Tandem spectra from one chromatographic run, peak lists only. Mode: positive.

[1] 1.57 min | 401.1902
113.0208 = 37
129.0173 = 235
139.0021 = 63
144.1029 = 50
157.0147 = 58
185.0796 = 51
210.0664 = 52
212.0890 = 999
213.0942 = 111
303.1513 = 38

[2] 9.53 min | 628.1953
223.0639 = 579
224.0638 = 144
225.0435 = 290
285.0096 = 400
299.0621 = 611
355.0702 = 999
356.0703 = 314
357.0687 = 207
359.0291 = 338
371.0995 = 232

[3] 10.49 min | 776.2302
223.0635 = 330
285.0092 = 229
297.0804 = 138
299.0611 = 564
355.0694 = 999
356.0692 = 365
357.0682 = 220
359.0293 = 425
371.1006 = 379
429.0909 = 214

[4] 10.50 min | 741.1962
149.0441 = 237
167.0549 = 290
225.0424 = 212
239.0947 = 338
299.0627 = 999
300.0638 = 256
344.9749 = 167
355.0687 = 313
359.0300 = 478
415.0371 = 279

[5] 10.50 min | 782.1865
224.0638 = 60
299.0625 = 71
300.0621 = 57
301.0597 = 65
355.0694 = 94
356.0689 = 86
357.0687 = 146
358.0710 = 59
361.0287 = 78
782.1904 = 999

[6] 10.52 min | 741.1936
149.0440 = 190
167.0549 = 329
225.0415 = 179
239.0933 = 231
299.0618 = 999
300.0627 = 225
355.0718 = 193
359.0284 = 469
360.0300 = 208
415.0372 = 221

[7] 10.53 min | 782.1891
224.0679 = 100
285.0130 = 64
299.0643 = 105
301.0576 = 109
355.0717 = 159
356.0707 = 169
357.0705 = 169
360.0304 = 70
361.0328 = 92
782.1886 = 999

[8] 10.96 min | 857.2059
299.0634 = 60
301.0592 = 61
355.0687 = 87
356.0706 = 97
357.0686 = 139
358.0691 = 68
361.0251 = 57
373.0985 = 61
855.2070 = 999
857.2051 = 597

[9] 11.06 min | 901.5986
87.0444 = 40
417.2421 = 38
475.2796 = 55
533.3307 = 43
649.4139 = 43
650.4206 = 38
707.4509 = 37
765.4895 = 34
881.5892 = 39
901.5952 = 999

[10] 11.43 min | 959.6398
87.0443 = 74
533.3290 = 54
707.4628 = 63
765.5021 = 66
823.5373 = 57
881.5808 = 55
901.7239 = 59
957.1487 = 64
957.6539 = 76
959.6388 = 999

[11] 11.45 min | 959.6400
87.0439 = 45
417.2466 = 40
591.3709 = 45
649.4169 = 50
707.4698 = 38
765.4832 = 37
901.7202 = 45
902.7338 = 51
957.6678 = 40
959.6389 = 999

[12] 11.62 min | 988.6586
87.0445 = 56
200.1207 = 54
649.4167 = 70
707.4528 = 93
765.4969 = 64
823.5300 = 81
881.5855 = 83
986.1826 = 71
986.6847 = 67
988.6591 = 999

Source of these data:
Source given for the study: food metagenome
Acquired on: maXis
Run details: extract: ethanol-water (9:1); food category: food_source_complex; setting: liquid; method: C18 reverse phase UHPLC, ESI positive, Bruker maXis impact HD; material: Soy_sauce
Title: GFOP - Food - Beverage - Data set 1
Accession: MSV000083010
